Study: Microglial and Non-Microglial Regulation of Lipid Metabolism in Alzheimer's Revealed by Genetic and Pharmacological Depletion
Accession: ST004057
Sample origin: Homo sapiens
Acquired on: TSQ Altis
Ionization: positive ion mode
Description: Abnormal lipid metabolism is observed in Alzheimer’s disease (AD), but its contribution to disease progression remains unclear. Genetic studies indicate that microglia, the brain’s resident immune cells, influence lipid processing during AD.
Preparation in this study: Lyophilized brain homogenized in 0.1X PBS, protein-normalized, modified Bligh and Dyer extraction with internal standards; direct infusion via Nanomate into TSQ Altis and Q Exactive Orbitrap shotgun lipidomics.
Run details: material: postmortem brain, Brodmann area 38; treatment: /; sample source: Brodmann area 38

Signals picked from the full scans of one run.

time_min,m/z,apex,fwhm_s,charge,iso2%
0.90,268.0,2.5e6,2,1,7
0.90,301.1,2.4e6,3,1,17
0.90,305.1,1.7e6,3,1,18
0.90,262.1,1.7e6,6,-,-
0.90,273.1,9.5e5,2,-,-
0.90,289.1,6.8e5,3,1,-
0.90,285.0,6.4e5,3,-,-
0.90,295.1,6.4e5,3,-,-
0.90,299.1,6.2e5,3,1,-
0.90,304.1,6.0e5,3,-,-
0.90,267.1,5.6e5,2,-,-
0.90,311.1,4.7e5,2,1,-
0.90,297.1,4.7e5,3,-,-
0.90,275.1,4.0e5,2,-,-
0.90,309.1,3.9e5,3,1,-
0.90,274.2,3.6e5,2,-,-
0.90,271.1,3.6e5,3,1,-
0.90,293.1,3.5e5,3,1,-
0.90,581.4,3.0e5,5,-,-
0.90,296.0,2.9e5,3,-,-
0.90,286.1,2.4e5,3,-,-
0.90,291.1,2.3e5,3,-,-
0.90,589.6,2.0e5,6,-,-
0.90,313.1,2.0e5,2,1,-
0.90,591.5,1.6e5,6,-,-
0.90,576.3,1.6e5,2,-,-
0.90,592.4,1.5e5,3,-,-
0.90,598.4,1.5e5,3,-,-
0.90,575.4,1.4e5,4,-,-
0.90,457.2,1.4e5,2,-,-
0.90,315.1,1.4e5,3,-,-
0.90,586.9,1.1e5,7,-,-
0.90,485.2,1.1e5,4,-,-
0.91,519.3,4.5e5,4,-,-
0.91,425.2,1.8e5,5,1,-
0.91,502.3,1.8e5,2,-,-
0.91,421.2,1.6e5,3,-,-
0.91,518.4,1.5e5,5,-,-
0.91,510.3,1.5e5,5,-,-
0.91,417.3,1.4e5,5,-,-
